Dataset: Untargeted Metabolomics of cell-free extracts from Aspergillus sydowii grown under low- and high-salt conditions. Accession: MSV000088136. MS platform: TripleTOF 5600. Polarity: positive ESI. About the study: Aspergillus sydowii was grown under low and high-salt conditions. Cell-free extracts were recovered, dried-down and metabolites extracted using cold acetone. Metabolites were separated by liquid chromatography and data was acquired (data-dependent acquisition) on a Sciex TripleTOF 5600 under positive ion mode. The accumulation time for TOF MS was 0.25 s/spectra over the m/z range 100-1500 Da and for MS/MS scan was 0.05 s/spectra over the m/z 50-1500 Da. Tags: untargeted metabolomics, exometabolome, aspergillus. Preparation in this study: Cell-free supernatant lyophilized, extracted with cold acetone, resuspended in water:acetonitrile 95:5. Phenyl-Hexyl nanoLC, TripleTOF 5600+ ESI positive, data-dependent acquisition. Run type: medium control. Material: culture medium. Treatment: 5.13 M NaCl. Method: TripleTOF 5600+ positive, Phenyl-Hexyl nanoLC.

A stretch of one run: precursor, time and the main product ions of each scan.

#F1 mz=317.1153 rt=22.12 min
185.1373:83 186.9984:221 189.1319:403 205.0167:116 229.0044:230 229.1474:153 257.1594:162 261.1431:163 271.2672:999 299.1967:140

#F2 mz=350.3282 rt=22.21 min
57.0735:44 71.0888:37 85.1021:81 133.0796:36 136.0571:35 151.0968:522 261.0503:81 268.1219:49 333.1959:37 333.2968:999

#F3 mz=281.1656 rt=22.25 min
149.0239:481 150.0273:593 151.0277:999 205.0853:36 206.0902:83 207.0872:90 207.0967:46 226.8758:25 240.1757:22 265.0037:29

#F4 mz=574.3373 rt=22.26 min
133.0921:24 149.0230:999 205.0844:471 279.1638:282 292.2140:29 439.1906:27

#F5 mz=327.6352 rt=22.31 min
57.0718:365 176.9830:399 185.9960:527 223.0291:606 251.0629:352 261.0424:999 268.8925:792 270.1027:413 298.1301:350 300.9985:402

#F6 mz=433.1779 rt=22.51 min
119.0861:999 351.1308:452 369.1284:135 369.1389:72 433.1763:269

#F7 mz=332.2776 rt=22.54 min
185.1145:999 244.2320:392 254.8678:471 258.8717:389 272.2720:295 295.9056:246 297.2417:494 313.9118:444 314.0497:381 314.1710:254

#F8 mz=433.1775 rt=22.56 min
91.0563:23 119.0871:999 135.0784:55 173.1399:21 351.1218:214 351.1374:406 369.1296:61 369.1497:61 369.1946:30

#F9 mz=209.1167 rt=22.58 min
121.0337:235 123.0029:141 139.0387:999 163.0317:537 167.0700:207 173.1227:158 191.1396:157 191.1778:138 191.1841:166 209.1199:704

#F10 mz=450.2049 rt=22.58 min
119.0869:958 299.1029:214 345.0360:345 346.0229:259 351.1324:648 351.1559:232 369.1296:268 409.1380:725 416.0305:253 433.1834:999

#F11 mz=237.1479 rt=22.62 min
57.0733:129 107.0510:236 125.0605:158 149.0600:539 181.0874:343 181.1221:161 217.1397:883 219.1574:999 219.2074:140 237.1447:924

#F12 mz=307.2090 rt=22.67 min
172.1417:62 217.1408:800 219.0484:141 219.1557:829 239.0915:84 245.1688:154 247.1793:107 247.2002:75 265.1944:409 307.2136:999

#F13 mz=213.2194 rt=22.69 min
57.0743:181 71.0523:129 83.0819:140 125.9878:602 149.1262:468 153.9674:190 167.1044:264 169.0845:199 195.0694:214 195.1364:999

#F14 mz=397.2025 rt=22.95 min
119.0850:339 129.0566:128 133.0642:335 135.0798:692 161.0959:122 199.1099:135 207.1001:999 263.1300:636 351.1230:222 397.2010:860

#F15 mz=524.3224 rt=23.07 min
56.0520:220 123.1181:999 138.1258:434 195.1401:265 255.1571:325 270.1729:514 310.2040:518 392.2901:347 442.1439:289 524.3192:239

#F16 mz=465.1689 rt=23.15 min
246.0875:40 301.1496:39 337.1087:44 343.0255:42 365.1446:71 378.1758:37 383.1163:199 385.2948:80 424.1443:999 442.1605:154

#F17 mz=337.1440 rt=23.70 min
103.0784:144 116.0526:591 148.0265:162 172.1167:999 204.0825:341 209.0681:109 254.8665:212 258.8630:85 300.8726:422 319.2019:79

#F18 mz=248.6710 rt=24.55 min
95.0850:58 131.0007:551 137.1378:58 187.9968:95 190.0099:100 190.9854:55 199.1361:999 202.0140:56 208.1369:57 228.1631:95

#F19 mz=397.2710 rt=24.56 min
158.9713:151 175.0023:32 309.2150:126 315.1600:999 315.1804:446 323.2058:129 323.2208:129 323.2350:86 335.0071:44

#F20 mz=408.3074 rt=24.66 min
81.0205:155 130.1581:130 178.1181:237 195.1297:159 206.1521:119 221.1736:564 250.1773:999 266.1702:280 321.2081:318 362.2965:169

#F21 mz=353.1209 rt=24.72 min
57.0730:24 88.0225:25 116.0532:262 148.0246:52 172.1154:999 204.0877:394 335.2932:34

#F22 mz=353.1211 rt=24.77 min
116.0531:268 148.0248:52 172.1157:999 204.0875:399 335.3027:25

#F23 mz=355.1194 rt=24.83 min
73.0484:126 116.0544:181 172.1157:507 174.1116:212 204.0848:121 206.0822:189 254.8738:89 266.9978:999 272.8808:125 281.0588:102

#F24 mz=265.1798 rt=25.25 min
149.0221:100 175.1139:134 177.0910:683 217.1412:999 219.0469:226 219.1561:809 245.1710:167 247.1132:181 247.1896:274 265.1826:799

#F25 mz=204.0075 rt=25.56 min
116.9524:223 148.0840:150 157.9725:155 158.0028:254 158.0139:204 158.9724:999 162.9432:364 162.9662:226 187.1323:209 204.0070:260

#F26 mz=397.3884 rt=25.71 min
60.0582:812 175.0086:91 303.3110:197 315.1669:215 321.3215:346 322.3223:69 338.3445:999 339.3506:142 356.1769:52 379.3359:183

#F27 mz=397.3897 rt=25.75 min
60.0583:723 233.2229:50 303.3056:168 304.3055:57 315.1622:284 321.3076:353 323.2175:47 338.3407:999 339.3446:165 339.3625:52

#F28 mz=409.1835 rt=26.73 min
57.0731:34 116.0530:190 156.1441:22 172.1141:999 204.0873:272 373.3236:26 373.3481:32 391.3609:59 409.1820:44

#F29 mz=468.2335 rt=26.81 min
60.0589:999 133.0854:129 172.1166:515 283.1654:267 376.1702:217 413.8043:190 413.8416:152 414.8059:114 427.1494:193 450.3474:119

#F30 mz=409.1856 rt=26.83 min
116.0538:185 172.1156:999 204.0882:277

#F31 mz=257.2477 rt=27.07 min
57.0726:76 117.0900:52 145.1252:281 193.1428:67 199.2080:55 211.1702:51 229.2121:92 239.1646:141 239.1972:195 257.2460:999

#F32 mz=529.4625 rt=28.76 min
161.0979:56 163.1061:42 167.0681:44 219.1759:325 233.1955:72 235.1709:273 417.3329:85 487.4422:222 487.4662:308 529.4658:999
